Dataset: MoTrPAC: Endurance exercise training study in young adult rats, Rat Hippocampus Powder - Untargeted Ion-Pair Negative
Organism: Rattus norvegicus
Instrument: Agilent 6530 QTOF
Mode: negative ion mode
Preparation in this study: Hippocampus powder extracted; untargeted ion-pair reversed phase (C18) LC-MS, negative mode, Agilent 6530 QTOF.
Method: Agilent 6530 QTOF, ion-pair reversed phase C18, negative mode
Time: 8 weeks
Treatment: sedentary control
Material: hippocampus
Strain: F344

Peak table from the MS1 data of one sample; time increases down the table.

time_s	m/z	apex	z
770	709.030	1.1e3	-
770	474.236	9.7e2	-
770	719.030	1.1e3	-
770	399.323	1.0e3	-
770	699.043	1.0e3	-
771	390.000	1.3e3	-
771	425.338	1.2e3	-
771	511.020	1.2e3	-
772	649.039	1.1e3	-
772	679.036	9.4e2	-
773	549.023	1.4e3	-
773	677.024	1.2e3	-
773	621.040	9.5e2	-
773	729.043	9.5e2	-
773	691.033	9.4e2	-
774	112.986	1.4e3	-
775	659.032	1.2e3	-
775	745.048	1.1e3	-
775	635.037	9.7e2	-
776	591.034	1.3e3	-
776	669.020	1.2e3	-
776	817.043	1.2e3	-
776	825.045	1.1e3	-
776	637.037	1.1e3	-
776	687.021	1.0e3	-
776	625.034	1.0e3	-
777	401.339	1.1e3	-
777	589.030	1.0e3	-
777	653.039	1.0e3	-
777	797.051	1.0e3	-
778	469.029	1.5e3	-
778	595.028	1.2e3	-
778	583.038	1.0e3	-
778	647.033	1.0e3	-
778	603.037	1.0e3	-
779	558.328	2.0e3	-
779	747.042	1.5e3	-
779	841.039	1.3e3	-
779	555.354	1.2e3	-
779	695.026	1.1e3	-
779	143.992	1.1e3	-
779	713.035	9.6e2	-
779	753.043	9.5e2	-
780	711.029	1.5e3	-
780	709.047	1.1e3	-
780	777.034	1.1e3	-
781	657.036	1.4e3	-
781	631.020	1.0e3	-
781	645.022	1.0e3	-
782	577.025	1.2e3	-
782	605.039	1.1e3	-
782	843.048	9.9e2	-
783	741.037	1.6e3	-
783	689.034	1.4e3	-
783	733.045	1.2e3	-
784	775.039	1.2e3	-
784	839.030	1.1e3	-
784	827.026	1.1e3	-
784	575.036	1.0e3	-
785	793.060	1.4e3	-
785	639.036	1.2e3	-
785	725.029	1.2e3	-
785	751.050	1.1e3	1
785	565.043	1.1e3	-
785	556.993	1.0e3	-
786	721.031	1.6e3	-
786	757.042	1.1e3	-
786	743.049	1.1e3	-
786	855.045	1.0e3	-
787	639.026	1.5e3	-
787	673.046	1.4e3	-
787	735.041	1.2e3	-
787	573.036	1.0e3	-
788	739.042	1.6e3	-
788	645.033	1.6e3	-
788	809.039	1.4e3	-
788	643.032	1.4e3	-
788	661.045	1.2e3	-
788	511.021	9.5e2	-
789	293.176	3.1e3	-
789	356.172	3.0e3	-
789	675.030	1.8e3	1
789	799.048	1.5e3	-
789	615.036	1.3e3	-
789	919.025	1.1e3	-
789	678.023	1.0e3	-
789	758.046	1.0e3	-
789	963.050	9.8e2	-
790	378.154	2.8e3	-
790	375.180	2.4e3	-
790	591.029	1.5e3	-
790	717.047	1.5e3	-
790	787.036	1.5e3	1
790	551.028	1.4e3	-
790	623.032	1.4e3	-
790	457.182	1.3e3	-
790	901.041	1.2e3	-
790	851.050	1.2e3	1
790	531.028	1.1e3	-
790	903.039	1.0e3	-
790	513.998	9.6e2	-
790	957.042	9.6e2	-
790	545.026	9.6e2	-
790	698.052	9.4e2	-
791	819.046	1.3e3	-
792	607.034	1.7e3	-
792	839.044	1.6e3	-
792	683.041	1.6e3	-
792	745.030	1.5e3	-
792	665.037	1.4e3	-
792	899.041	1.2e3	-
792	634.038	1.0e3	-
793	669.039	1.9e3	-
793	653.045	1.5e3	-
793	651.034	1.5e3	-
793	875.059	1.4e3	-
793	863.044	1.3e3	-
793	631.034	1.3e3	-
793	789.044	1.2e3	-
793	825.049	1.2e3	-
793	895.062	1.1e3	-
793	569.033	1.1e3	-
793	636.017	9.9e2	-
793	834.061	9.9e2	-
793	554.008	9.8e2	-
793	744.054	9.5e2	-
793	758.058	9.4e2	-
794	741.044	2.2e3	1
794	667.042	1.6e3	-
794	681.038	1.6e3	-
795	703.050	1.7e3	-
795	659.035	1.6e3	-
795	717.035	1.4e3	-
795	943.052	1.3e3	-
795	563.029	1.2e3	-
795	937.058	1.0e3	-
795	947.050	1.0e3	-
795	728.053	9.5e2	-
796	629.032	1.6e3	-
796	935.056	1.1e3	-
796	808.054	1.1e3	-
796	547.021	9.8e2	-
797	711.044	1.8e3	1
797	773.044	1.8e3	-
797	759.039	1.7e3	-
797	649.035	1.5e3	-
797	763.042	1.5e3	-
797	883.044	1.4e3	-
797	842.041	1.2e3	-
797	891.053	1.1e3	-
797	929.046	1.1e3	-
797	945.065	1.0e3	-
797	812.034	9.8e2	-
798	699.032	1.9e3	-
798	697.046	1.8e3	-
798	651.026	1.6e3	1
798	609.033	1.5e3	-
798	587.020	1.5e3	-
798	569.014	1.2e3	-
799	635.028	1.8e3	1
799	687.040	1.8e3	-
799	725.046	1.8e3	-
799	627.031	1.6e3	1
799	885.045	1.6e3	-
799	915.075	1.5e3	-
799	923.054	1.4e3	-
799	601.026	1.3e3	-
799	672.037	1.2e3	-
799	601.322	1.1e3	-
799	549.017	1.1e3	-
799	557.022	1.1e3	-
799	632.035	9.5e2	-
799	822.043	9.5e2	-
800	719.038	2.0e3	1
800	797.042	2.0e3	-
800	619.029	1.8e3	-
800	835.044	1.7e3	-
800	663.028	1.7e3	-
800	655.034	1.6e3	-
800	641.030	1.6e3	-
800	935.044	1.1e3	-
800	112.986	1.1e3	-
800	511.017	1.1e3	-
800	581.018	1.1e3	-
800	919.060	1.0e3	-
800	816.035	9.8e2	-
801	843.053	2.1e3	-
801	711.034	2.1e3	-
801	755.043	1.8e3	-
801	671.036	1.7e3	-
801	763.027	1.7e3	-
801	685.040	1.7e3	-
801	641.043	1.6e3	-
801	867.053	1.6e3	-
801	921.042	1.1e3	-
801	567.023	1.0e3	-
802	869.050	1.8e3	-
802	803.051	1.8e3	1
802	657.042	1.6e3	-
802	897.048	1.4e3	-
802	893.050	1.4e3	-
802	599.018	1.2e3	-
802	937.070	1.1e3	-
802	561.025	1.1e3	-
802	746.034	1.1e3	-
802	963.065	1.1e3	-
802	594.031	1.0e3	-
802	559.022	1.0e3	-
802	943.064	1.0e3	-
802	905.048	9.7e2	-
802	949.063	9.6e2	-
803	737.039	2.2e3	-
803	779.050	2.0e3	-
803	739.037	1.8e3	-
803	672.047	1.6e3	-
803	681.024	1.6e3	-
803	649.027	1.4e3	-
803	608.036	1.1e3	-
803	758.031	1.0e3	-
803	605.026	1.0e3	-
803	864.066	1.0e3	-
803	975.067	1.0e3	-
803	852.045	9.4e2	-
804	815.052	2.6e3	-
804	645.040	2.0e3	-
804	747.046	2.0e3	-
804	953.046	1.8e3	-
804	829.048	1.8e3	-
804	673.040	1.8e3	-
804	633.041	1.7e3	-
804	883.056	1.7e3	-
804	729.032	1.6e3	-
804	899.055	1.5e3	-
804	676.051	1.5e3	-
804	881.047	1.4e3	1
804	613.028	1.4e3	1
804	913.061	1.3e3	-
804	690.039	1.2e3	-
804	702.035	1.1e3	-
804	838.044	1.1e3	-
804	955.047	1.1e3	-
804	626.036	9.7e2	-
804	563.017	9.6e2	-
804	798.045	9.4e2	-
805	599.264	2.4e3	-
805	783.047	2.1e3	-
805	677.034	1.8e3	-
805	705.044	1.8e3	-
805	723.043	1.8e3	-
805	643.041	1.7e3	-
805	877.055	1.6e3	-
805	625.034	1.4e3	-
805	951.075	9.8e2	-
806	715.043	2.7e3	-
806	739.048	2.2e3	-
806	819.049	2.1e3	-
806	801.047	2.1e3	-
806	767.049	2.0e3	-
806	679.031	1.9e3	-
806	703.040	1.9e3	-
806	665.033	1.9e3	1
806	839.042	1.8e3	-
806	873.049	1.6e3	-
806	449.153	1.4e3	-
806	772.039	1.4e3	-
806	907.055	1.4e3	-
806	694.041	1.3e3	-
806	718.029	1.2e3	-
806	581.025	1.2e3	-
806	931.070	1.2e3	-
806	927.058	1.1e3	-
806	967.040	1.1e3	-
806	858.036	1.1e3	-
806	684.039	1.1e3	-
806	925.053	1.0e3	-
807	741.043	2.5e3	-
807	316.921	2.4e3	-
807	691.039	2.2e3	-
807	869.061	2.2e3	-
807	699.043	1.8e3	-
807	865.056	1.8e3	-
807	709.045	1.8e3	-
807	707.045	1.7e3	-
807	657.031	1.7e3	-
807	857.059	1.7e3	-
807	887.053	1.6e3	-
807	897.066	1.5e3	-
807	911.042	1.4e3	-
807	595.028	1.4e3	-
807	790.059	1.3e3	-
807	601.033	1.3e3	-
807	603.030	1.2e3	-
807	826.037	1.1e3	-
807	862.053	1.1e3	-
807	712.041	1.1e3	-
807	959.065	1.1e3	-
807	860.044	1.0e3	-
807	387.026	9.4e2	-
808	59.014	4.1e3	-
808	743.041	2.4e3	-
808	831.049	2.2e3	-
808	795.044	2.0e3	-
808	717.034	2.0e3	-
808	805.049	1.9e3	-
808	555.354	1.9e3	-
808	855.055	1.9e3	-
808	845.056	1.8e3	-
808	689.041	1.7e3	-
808	885.055	1.7e3	-
808	653.040	1.5e3	-
808	621.034	1.4e3	-
808	569.024	1.2e3	-
808	774.058	1.1e3	-
809	751.041	2.1e3	-
809	827.044	2.1e3	1
809	851.058	2.0e3	1
809	777.047	2.0e3	-
809	841.049	1.8e3	-
809	835.060	1.7e3	-
809	905.061	1.6e3	-
809	921.056	1.3e3	-
809	458.240	1.3e3	-
809	889.047	1.2e3	-
809	784.056	1.2e3	-
809	585.030	1.1e3	-
809	762.052	1.1e3	-
810	727.037	2.3e3	1
810	731.034	2.1e3	-
810	877.065	1.7e3	-
810	903.057	1.7e3	-
810	879.053	1.6e3	1
810	816.063	1.4e3	-
810	866.061	1.3e3	-
810	768.037	1.2e3	-
810	900.056	1.1e3	-
810	925.072	9.8e2	-
810	941.071	9.6e2	-
811	807.046	2.2e3	-
811	661.035	2.0e3	1
811	813.049	2.0e3	-
811	721.038	1.9e3	-
811	637.025	1.7e3	-
811	871.059	1.6e3	-
811	653.028	1.5e3	-
811	895.054	1.4e3	-
812	809.045	2.7e3	-
812	709.035	2.3e3	1
812	847.052	1.9e3	-
812	831.060	1.7e3	-
812	891.061	1.5e3	1
812	760.049	1.4e3	-
812	724.046	1.3e3	-
812	750.050	1.2e3	-
812	656.057	1.1e3	-
812	898.063	1.0e3	-
812	664.045	9.7e2	-
813	747.038	2.4e3	-
813	769.046	2.1e3	-
813	761.040	2.1e3	-
813	833.053	2.1e3	1
813	753.048	2.0e3	-
813	765.050	2.0e3	-
813	685.034	1.7e3	-
813	742.050	1.3e3	-
813	840.060	1.3e3	-
813	678.036	1.3e3	-
813	965.075	9.6e2	-
814	447.134	3.3e3	1
814	777.042	2.4e3	1
814	761.048	2.3e3	-
814	793.045	2.2e3	-
814	715.035	2.2e3	1
814	725.036	2.2e3	-
814	781.045	2.0e3	-
814	693.041	1.9e3	-
814	708.048	1.7e3	-
814	814.069	1.7e3	-
814	861.052	1.6e3	-
814	671.033	1.6e3	-
814	738.038	1.5e3	-
814	510.130	1.5e3	-
814	532.111	1.5e3	-
814	917.057	1.4e3	-
814	748.052	1.4e3	-
814	593.020	1.4e3	-
814	919.052	1.4e3	-
814	876.054	1.3e3	-
814	923.063	1.2e3	-
814	636.009	1.2e3	-
814	828.042	1.2e3	-
814	732.040	1.1e3	-
814	617.082	9.9e2	-
815	775.046	2.4e3	-
815	803.046	2.4e3	1
815	791.051	2.1e3	-
815	713.033	2.0e3	-
815	811.054	2.0e3	-
815	821.052	1.8e3	-
815	702.050	1.7e3	-
815	639.034	1.5e3	-
